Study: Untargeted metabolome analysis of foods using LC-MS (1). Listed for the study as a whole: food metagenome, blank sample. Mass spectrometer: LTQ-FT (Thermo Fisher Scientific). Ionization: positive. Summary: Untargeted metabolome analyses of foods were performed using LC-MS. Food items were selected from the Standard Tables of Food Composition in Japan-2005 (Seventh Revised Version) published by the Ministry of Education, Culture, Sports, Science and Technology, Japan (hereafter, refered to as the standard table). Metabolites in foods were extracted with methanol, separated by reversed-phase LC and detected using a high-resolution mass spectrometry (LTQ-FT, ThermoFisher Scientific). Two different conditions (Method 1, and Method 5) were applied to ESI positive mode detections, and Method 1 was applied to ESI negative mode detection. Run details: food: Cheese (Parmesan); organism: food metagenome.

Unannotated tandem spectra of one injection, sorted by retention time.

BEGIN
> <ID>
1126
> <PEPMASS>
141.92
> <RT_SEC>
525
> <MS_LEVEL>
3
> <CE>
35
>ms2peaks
{113.9792, 5.1}
{97.8981, 100.0}
{59.9813, 1.2}
END

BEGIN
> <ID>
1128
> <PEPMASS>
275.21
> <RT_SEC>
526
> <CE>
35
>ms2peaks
{258.2930, 5.9}
{257.2121, 100.0}
{240.1615, 7.9}
{239.2387, 5.6}
{233.9139, 2.3}
{222.1222, 3.1}
{202.8390, 1.2}
{146.9668, 30.6}
{130.0411, 9.8}
{128.9673, 40.6}
{107.0819, 1.0}
{84.0003, 2.6}
END

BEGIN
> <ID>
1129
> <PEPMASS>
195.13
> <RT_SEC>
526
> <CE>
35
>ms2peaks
{184.1858, 8.5}
{169.2109, 52.1}
{155.1742, 7.2}
{153.1838, 7.7}
{148.1084, 12.2}
{146.9681, 100.0}
{138.0226, 61.1}
{133.0396, 7.9}
{130.0620, 26.5}
{129.0743, 44.8}
{100.9921, 9.6}
{86.9484, 8.7}
{83.9189, 32.4}
{69.8971, 12.9}
END

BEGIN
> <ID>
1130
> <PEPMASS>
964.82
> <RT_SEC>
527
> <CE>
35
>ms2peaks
{930.9216, 100.0}
{929.3240, 36.9}
END

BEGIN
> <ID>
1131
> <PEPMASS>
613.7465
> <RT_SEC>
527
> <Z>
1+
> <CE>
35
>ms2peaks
{602.6799, 33.5}
{595.8453, 100.0}
{592.0782, 32.8}
{577.4993, 18.1}
{567.6188, 5.9}
{523.1138, 7.8}
{339.2154, 25.2}
END

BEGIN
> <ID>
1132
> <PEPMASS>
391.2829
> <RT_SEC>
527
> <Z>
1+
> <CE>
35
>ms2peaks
{383.8494, 48.9}
{370.3910, 62.5}
{369.1561, 36.1}
{346.1684, 18.1}
{343.9733, 37.6}
{280.0402, 77.7}
{278.7683, 26.4}
{262.0147, 47.0}
{228.8901, 24.1}
{171.8158, 16.2}
{168.0526, 31.1}
{149.9502, 95.5}
{148.9203, 100.0}
{134.8892, 21.8}
END

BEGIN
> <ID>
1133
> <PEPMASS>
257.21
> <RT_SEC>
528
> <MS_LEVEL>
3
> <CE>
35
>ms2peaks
{240.2484, 22.8}
{239.2372, 17.1}
{227.1125, 4.3}
{226.3060, 1.4}
{222.1729, 12.2}
{200.9603, 1.1}
{129.0493, 100.0}
{83.9541, 7.7}
END

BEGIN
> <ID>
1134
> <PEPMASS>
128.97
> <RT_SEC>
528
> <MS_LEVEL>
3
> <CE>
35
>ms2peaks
{110.9131, 7.7}
{100.9939, 27.6}
{83.9580, 100.0}
END

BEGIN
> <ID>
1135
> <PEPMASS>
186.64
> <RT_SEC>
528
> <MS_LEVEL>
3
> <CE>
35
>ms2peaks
{178.6817, 4.5}
{177.9908, 100.0}
{172.6665, 4.6}
{169.2767, 19.9}
{164.1393, 2.2}
{163.4986, 6.2}
{155.0358, 7.6}
{146.9634, 11.1}
{146.2405, 1.7}
{142.4390, 1.3}
{129.9727, 3.2}
{128.9914, 5.4}
{98.0121, 1.8}
{83.9612, 6.3}
END

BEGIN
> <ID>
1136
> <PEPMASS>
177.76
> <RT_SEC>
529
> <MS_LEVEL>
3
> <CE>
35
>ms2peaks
{169.1865, 38.8}
{163.6293, 100.0}
{160.6946, 1.9}
{155.1692, 6.7}
{147.5408, 3.9}
{146.8992, 18.8}
{142.2163, 2.0}
{132.1042, 2.2}
{129.6705, 2.8}
{127.1024, 2.9}
{124.4729, 1.7}
{107.2441, 3.0}
{84.0279, 4.3}
{69.9615, 1.6}
END

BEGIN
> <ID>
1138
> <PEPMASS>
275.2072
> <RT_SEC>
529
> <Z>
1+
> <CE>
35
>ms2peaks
{258.3129, 8.1}
{257.2323, 100.0}
{245.7544, 1.9}
{240.2267, 8.5}
{239.2658, 5.8}
{234.0951, 1.1}
{230.2341, 1.4}
{222.0984, 1.4}
{147.0578, 25.0}
{130.0419, 8.0}
{129.0524, 34.6}
{84.0395, 3.0}
END

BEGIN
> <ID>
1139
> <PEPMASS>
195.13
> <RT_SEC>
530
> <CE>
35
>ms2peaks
{184.0993, 5.2}
{169.2069, 36.3}
{155.1083, 19.2}
{153.9363, 5.6}
{147.1067, 100.0}
{143.0642, 7.3}
{138.0646, 38.0}
{133.0245, 6.8}
{130.0532, 28.7}
{129.1009, 46.9}
{87.9413, 12.1}
{86.9624, 7.2}
{84.0025, 29.7}
{69.9285, 9.3}
END

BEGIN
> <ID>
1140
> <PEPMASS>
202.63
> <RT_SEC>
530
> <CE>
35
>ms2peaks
{194.0347, 100.0}
END

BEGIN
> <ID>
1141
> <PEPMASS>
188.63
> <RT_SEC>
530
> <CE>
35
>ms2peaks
{180.0918, 100.0}
{147.0685, 1.0}
END

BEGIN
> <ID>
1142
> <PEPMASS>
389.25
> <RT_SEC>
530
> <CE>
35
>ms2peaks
{372.3545, 100.0}
{371.2808, 22.8}
{355.3506, 6.7}
{354.3780, 15.0}
{337.8648, 2.3}
{337.1876, 13.1}
{275.2913, 2.9}
{261.3051, 4.0}
{243.0869, 71.5}
{226.1633, 49.8}
{225.2103, 21.5}
{209.1760, 13.4}
{197.9293, 5.7}
{128.9290, 6.3}
END

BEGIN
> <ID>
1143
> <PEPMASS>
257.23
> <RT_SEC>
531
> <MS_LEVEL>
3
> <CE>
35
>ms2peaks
{240.2629, 35.5}
{239.2659, 25.8}
{157.9922, 1.7}
{129.0358, 100.0}
{83.8986, 2.0}
END

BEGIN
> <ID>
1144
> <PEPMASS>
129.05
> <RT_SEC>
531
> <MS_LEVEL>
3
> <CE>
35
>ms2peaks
{111.0189, 3.7}
{100.8321, 13.0}
{83.9395, 100.0}
END

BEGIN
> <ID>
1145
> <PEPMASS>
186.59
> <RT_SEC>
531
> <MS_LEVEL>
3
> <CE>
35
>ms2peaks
{178.6068, 4.0}
{177.9830, 100.0}
{172.7158, 4.9}
{169.6184, 12.2}
{169.0107, 14.3}
{163.6574, 8.3}
{155.0485, 7.3}
{146.9311, 12.5}
{142.2478, 2.3}
{130.1445, 3.2}
{129.5418, 2.2}
{128.9204, 4.6}
{97.9702, 2.2}
{84.0279, 3.8}
END

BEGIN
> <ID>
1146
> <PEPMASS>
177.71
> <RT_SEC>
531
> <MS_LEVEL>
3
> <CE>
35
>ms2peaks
{169.1051, 14.9}
{164.1763, 5.2}
{163.5072, 100.0}
{155.1690, 19.6}
{148.0605, 1.9}
{147.0834, 14.9}
{142.0439, 7.3}
{130.1922, 2.9}
{129.4885, 26.4}
{117.0022, 2.8}
{100.7745, 1.4}
{84.9380, 1.2}
{84.0603, 3.8}
END

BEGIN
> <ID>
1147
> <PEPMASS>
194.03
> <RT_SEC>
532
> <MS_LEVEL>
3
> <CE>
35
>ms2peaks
{185.6676, 6.8}
{184.7678, 61.8}
{176.7037, 9.3}
{176.0654, 30.0}
{171.2993, 13.4}
{167.4011, 18.2}
{162.3684, 17.7}
{156.9992, 4.3}
{153.5096, 8.3}
{147.9667, 5.1}
{147.0656, 20.2}
{130.0287, 11.6}
{129.0453, 20.9}
{83.9789, 100.0}
END

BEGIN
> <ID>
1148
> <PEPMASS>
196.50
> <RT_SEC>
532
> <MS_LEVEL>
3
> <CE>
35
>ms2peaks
{191.0681, 100.0}
{181.0969, 34.2}
{170.7904, 4.6}
{83.8203, 6.9}
{59.9635, 12.8}
END

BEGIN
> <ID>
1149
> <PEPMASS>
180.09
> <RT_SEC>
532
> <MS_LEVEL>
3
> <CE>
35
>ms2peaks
{171.2174, 100.0}
{162.4646, 20.7}
{158.1997, 2.9}
{157.2019, 2.8}
{149.2506, 20.0}
{148.6073, 38.8}
{147.2077, 3.7}
{130.0749, 12.5}
{128.9814, 24.0}
{119.9984, 6.6}
{101.9466, 1.5}
{84.9017, 3.5}
{84.0092, 95.7}
{73.7737, 12.4}
END

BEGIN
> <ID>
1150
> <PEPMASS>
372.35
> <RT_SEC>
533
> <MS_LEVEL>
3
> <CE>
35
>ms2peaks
{355.3708, 100.0}
{354.2845, 64.3}
{337.1718, 25.6}
{336.1615, 12.7}
{319.3452, 20.3}
{309.1211, 11.4}
{226.1908, 14.7}
{209.0695, 69.4}
{207.8616, 3.3}
{147.1156, 8.5}
{129.2130, 3.9}
END

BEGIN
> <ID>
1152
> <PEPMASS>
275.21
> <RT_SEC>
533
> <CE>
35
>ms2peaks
{258.2003, 7.4}
{257.1926, 100.0}
{240.1459, 6.2}
{222.1145, 1.9}
{147.0061, 32.7}
{130.0039, 8.9}
{128.9785, 48.5}
{83.9344, 4.8}
END

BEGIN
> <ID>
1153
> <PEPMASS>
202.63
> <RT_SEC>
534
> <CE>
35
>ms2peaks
{194.0147, 100.0}
{129.0298, 1.1}
END

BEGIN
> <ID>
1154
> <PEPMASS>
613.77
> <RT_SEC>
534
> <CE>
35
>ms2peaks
{586.9871, 32.2}
{573.2036, 80.6}
{524.2680, 42.5}
{502.1011, 53.8}
{486.0948, 85.2}
{468.3270, 100.0}
{414.4906, 24.4}
END

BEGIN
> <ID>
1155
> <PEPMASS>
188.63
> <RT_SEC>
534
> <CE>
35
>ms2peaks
{180.0763, 100.0}
{170.9439, 2.0}
{147.0732, 1.1}
{128.9814, 1.3}
END

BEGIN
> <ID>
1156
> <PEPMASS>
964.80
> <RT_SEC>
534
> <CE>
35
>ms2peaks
{720.9689, 100.0}
END

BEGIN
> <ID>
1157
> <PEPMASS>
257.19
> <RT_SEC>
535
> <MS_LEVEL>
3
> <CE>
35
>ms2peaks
{240.2522, 29.9}
{239.1963, 21.3}
{223.1989, 1.3}
{222.1672, 7.6}
{128.9811, 100.0}
{83.9147, 9.1}
END

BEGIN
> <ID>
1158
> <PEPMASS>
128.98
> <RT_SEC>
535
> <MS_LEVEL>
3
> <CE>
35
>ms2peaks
{110.8465, 18.8}
{100.9616, 12.8}
{83.9282, 100.0}
END

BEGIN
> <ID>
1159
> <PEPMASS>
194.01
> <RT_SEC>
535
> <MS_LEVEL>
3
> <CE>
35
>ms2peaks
{185.1759, 49.6}
{176.6606, 3.8}
{176.0471, 37.2}
{167.6804, 5.2}
{163.4415, 3.1}
{162.4851, 12.7}
{153.5654, 8.9}
{147.0624, 21.0}
{130.1122, 6.7}
{129.0200, 12.2}
{112.1463, 1.9}
{101.2626, 2.6}
{84.9223, 1.8}
{83.9701, 100.0}
END

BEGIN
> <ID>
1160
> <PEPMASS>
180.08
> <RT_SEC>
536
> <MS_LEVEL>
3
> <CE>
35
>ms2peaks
{171.1797, 83.4}
{162.6003, 7.8}
{158.1480, 13.3}
{157.0943, 3.0}
{149.1623, 18.1}
{148.5142, 22.3}
{147.0666, 6.1}
{138.7716, 6.2}
{130.0900, 6.0}
{129.0429, 29.2}
{102.0894, 4.8}
{84.8991, 5.7}
{83.9210, 100.0}
{73.8348, 12.8}
END

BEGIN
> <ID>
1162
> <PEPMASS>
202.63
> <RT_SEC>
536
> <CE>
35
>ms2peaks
{194.0718, 100.0}
{128.9637, 1.2}
END

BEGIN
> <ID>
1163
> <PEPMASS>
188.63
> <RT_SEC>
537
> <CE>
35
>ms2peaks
{180.0898, 100.0}
{171.0581, 2.3}
END

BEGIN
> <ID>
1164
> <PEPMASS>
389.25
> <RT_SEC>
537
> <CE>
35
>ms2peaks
{372.3328, 100.0}
{371.4217, 9.2}
{370.7389, 3.7}
{355.3147, 3.2}
{353.0707, 5.7}
{337.2145, 4.9}
{336.1763, 5.1}
{304.9780, 4.1}
{243.1773, 77.4}
{226.1237, 47.2}
{225.0705, 18.0}
{209.2446, 12.3}
{198.1343, 7.6}
{129.0907, 7.8}
END

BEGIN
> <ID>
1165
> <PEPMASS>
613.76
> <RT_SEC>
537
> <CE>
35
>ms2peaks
{594.9938, 100.0}
{565.5204, 32.9}
{356.8600, 23.1}
{338.2993, 56.2}
{295.0565, 20.9}
END

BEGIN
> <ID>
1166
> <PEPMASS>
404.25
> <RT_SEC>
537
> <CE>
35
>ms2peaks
{387.3076, 5.1}
{386.3192, 100.0}
{369.3128, 3.4}
{368.2697, 1.6}
{276.1955, 26.7}
{259.1260, 1.5}
{258.1290, 25.7}
{241.1961, 1.1}
{240.1935, 23.9}
{222.1760, 1.9}
{129.0826, 3.6}
END

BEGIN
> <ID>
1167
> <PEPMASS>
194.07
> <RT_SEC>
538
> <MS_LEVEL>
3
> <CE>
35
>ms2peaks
{185.6310, 9.7}
{184.9239, 29.6}
{176.1266, 57.0}
{171.2173, 2.2}
{167.6691, 13.2}
{162.4757, 19.1}
{157.0833, 3.8}
{153.6829, 6.2}
{147.1237, 21.3}
{130.0304, 12.5}
{129.0387, 23.9}
{113.0225, 2.1}
{101.0166, 4.6}
{83.8851, 100.0}
END

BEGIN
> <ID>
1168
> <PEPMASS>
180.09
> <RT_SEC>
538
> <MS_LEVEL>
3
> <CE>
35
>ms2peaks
{171.1979, 83.0}
{162.5899, 10.0}
{157.9009, 13.7}
{148.6868, 54.6}
{146.9965, 6.6}
{140.6839, 4.7}
{129.9792, 11.1}
{129.0059, 20.6}
{126.5660, 1.6}
{120.5656, 4.7}
{119.9230, 3.2}
{84.9770, 2.8}
{83.9816, 100.0}
{73.8562, 7.7}
END

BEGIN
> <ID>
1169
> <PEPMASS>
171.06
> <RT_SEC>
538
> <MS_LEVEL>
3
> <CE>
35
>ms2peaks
{162.4440, 100.0}
{149.1618, 32.3}
{147.0375, 34.3}
{140.3904, 7.0}
{129.8092, 5.9}
END

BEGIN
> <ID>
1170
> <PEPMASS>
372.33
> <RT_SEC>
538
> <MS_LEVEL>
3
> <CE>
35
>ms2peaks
{355.3352, 100.0}
{354.1979, 85.5}
{337.4489, 42.3}
{336.3882, 12.5}
{319.2808, 5.9}
{275.2390, 8.0}
{257.2623, 11.1}
{256.2442, 6.6}
{243.9696, 12.2}
{226.1167, 66.7}
{209.2644, 31.3}
{208.6006, 11.1}
{147.0768, 5.6}
{128.9548, 18.9}
END

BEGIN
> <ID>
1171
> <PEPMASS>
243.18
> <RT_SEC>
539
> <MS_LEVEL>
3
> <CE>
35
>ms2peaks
{235.2822, 1.8}
{226.0570, 100.0}
{225.2489, 23.2}
{209.1001, 9.2}
{129.0208, 9.8}
{89.2585, 4.2}
END

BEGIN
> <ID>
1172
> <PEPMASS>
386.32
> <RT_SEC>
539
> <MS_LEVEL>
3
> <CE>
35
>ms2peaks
{368.4399, 1.5}
{268.5414, 3.3}
{258.1895, 27.5}
{241.0818, 4.3}
{240.2299, 100.0}
{239.1190, 1.1}
{223.2822, 4.9}
{222.1204, 10.0}
{195.1326, 1.4}
{129.0898, 6.2}
END

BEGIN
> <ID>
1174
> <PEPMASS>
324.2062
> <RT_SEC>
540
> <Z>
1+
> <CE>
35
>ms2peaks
{268.2052, 100.0}
{212.0466, 3.5}
END

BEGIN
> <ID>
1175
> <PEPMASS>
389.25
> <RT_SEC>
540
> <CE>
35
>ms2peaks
{372.3808, 100.0}
{355.0911, 3.2}
{354.3371, 9.6}
{275.2628, 11.1}
{261.1722, 6.1}
{256.9528, 2.8}
{243.1901, 64.7}
{226.1381, 37.0}
{216.0975, 2.7}
{209.1184, 12.1}
{208.2569, 2.5}
{198.2245, 3.9}
{147.0134, 2.3}
{128.9542, 5.5}
END

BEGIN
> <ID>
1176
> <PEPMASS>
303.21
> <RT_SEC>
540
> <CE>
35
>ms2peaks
{291.1714, 2.3}
{285.2350, 40.0}
{281.0263, 1.7}
{268.2857, 4.6}
{262.8311, 2.4}
{261.8779, 2.4}
{250.3151, 9.1}
{242.9587, 1.2}
{175.1135, 100.0}
{158.1097, 3.6}
{157.0737, 3.3}
{147.1646, 2.6}
{115.9519, 2.0}
{114.9021, 2.7}
END

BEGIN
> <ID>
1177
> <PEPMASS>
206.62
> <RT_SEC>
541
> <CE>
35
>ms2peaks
{198.0607, 100.0}
{180.0728, 1.3}
{175.2149, 1.6}
{147.0544, 5.8}
{128.9698, 1.1}
{83.9788, 1.0}
END

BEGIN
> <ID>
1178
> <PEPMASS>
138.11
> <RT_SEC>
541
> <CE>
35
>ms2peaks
{129.4983, 100.0}
END

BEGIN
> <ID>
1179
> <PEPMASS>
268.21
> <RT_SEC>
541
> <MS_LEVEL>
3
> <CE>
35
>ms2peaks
{252.0660, 4.9}
{212.0725, 100.0}
{183.9696, 2.0}
END

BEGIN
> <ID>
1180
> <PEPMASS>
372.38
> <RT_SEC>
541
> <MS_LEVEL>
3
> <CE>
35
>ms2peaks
{355.2937, 100.0}
{354.3590, 68.3}
{337.3254, 31.1}
{336.4151, 5.7}
{319.2549, 17.5}
{291.3852, 9.5}
{268.1591, 3.9}
{244.2538, 37.1}
{239.0690, 3.9}
{226.1623, 51.6}
{209.1588, 51.5}
{167.5137, 2.5}
{147.0269, 3.9}
{128.9005, 4.7}
END

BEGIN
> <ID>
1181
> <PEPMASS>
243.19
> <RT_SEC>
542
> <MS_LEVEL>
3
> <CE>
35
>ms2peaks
{226.0624, 100.0}
{225.1717, 45.7}
{129.0145, 11.6}
{76.8617, 1.4}
END

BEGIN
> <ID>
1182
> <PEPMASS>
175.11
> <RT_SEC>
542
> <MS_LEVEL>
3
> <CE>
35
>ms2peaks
{157.9876, 81.5}
{157.0456, 100.0}
{139.8663, 2.6}
{130.1572, 25.1}
{123.2001, 1.5}
{116.0690, 32.3}
{111.9563, 15.1}
{59.8631, 10.0}
END

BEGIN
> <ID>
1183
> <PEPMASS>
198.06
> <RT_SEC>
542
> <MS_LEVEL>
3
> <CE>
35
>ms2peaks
{190.2172, 2.4}
{189.3837, 100.0}
{184.1909, 4.0}
{180.9230, 3.9}
{175.7633, 8.9}
{175.0646, 8.9}
{166.0899, 1.8}
{156.0784, 2.1}
{146.9813, 32.5}
{133.7855, 1.8}
{130.0441, 6.2}
{129.3806, 2.0}
{101.0168, 3.1}
{83.8785, 5.0}
END

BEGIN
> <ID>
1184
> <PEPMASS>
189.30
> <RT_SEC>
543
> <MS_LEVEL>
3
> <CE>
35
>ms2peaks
{180.6330, 15.5}
{175.5591, 100.0}
{152.4000, 16.5}
{129.9232, 35.4}
{128.9901, 65.4}
{112.0993, 16.3}
END

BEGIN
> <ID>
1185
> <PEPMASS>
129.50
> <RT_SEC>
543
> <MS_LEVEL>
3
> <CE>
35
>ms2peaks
{120.6907, 2.9}
{112.0498, 6.2}
{106.5031, 2.9}
{97.9667, 13.4}
{83.9096, 100.0}
END

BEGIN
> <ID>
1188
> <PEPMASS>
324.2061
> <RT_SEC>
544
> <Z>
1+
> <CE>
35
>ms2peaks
{268.1833, 100.0}
{212.2041, 2.3}
END

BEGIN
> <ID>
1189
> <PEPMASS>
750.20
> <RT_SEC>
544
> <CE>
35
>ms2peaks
{738.1022, 100.0}
{451.8085, 18.8}
{435.6910, 20.5}
END

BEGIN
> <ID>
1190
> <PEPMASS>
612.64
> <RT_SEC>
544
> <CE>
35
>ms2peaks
{594.4898, 27.4}
{589.1500, 32.4}
{582.9722, 41.1}
{577.2310, 31.2}
{568.0347, 31.0}
{567.4120, 100.0}
{563.1761, 12.9}
{551.4067, 6.3}
{474.2866, 45.9}
{338.2556, 14.8}
{294.3484, 29.6}
END

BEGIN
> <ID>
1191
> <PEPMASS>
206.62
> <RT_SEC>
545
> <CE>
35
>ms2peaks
{198.0372, 100.0}
{188.9896, 4.4}
{146.9955, 5.7}
END

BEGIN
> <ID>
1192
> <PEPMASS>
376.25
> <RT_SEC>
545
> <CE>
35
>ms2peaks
{368.0595, 1.6}
{366.8004, 1.6}
{359.1578, 1.8}
{358.2929, 100.0}
{341.3155, 2.6}
{340.3767, 7.8}
{331.0359, 1.5}
{313.1827, 2.7}
{257.2891, 3.3}
{248.1830, 36.9}
{239.2330, 2.3}
{230.1966, 22.1}
{212.1149, 5.6}
{128.9783, 6.3}
END
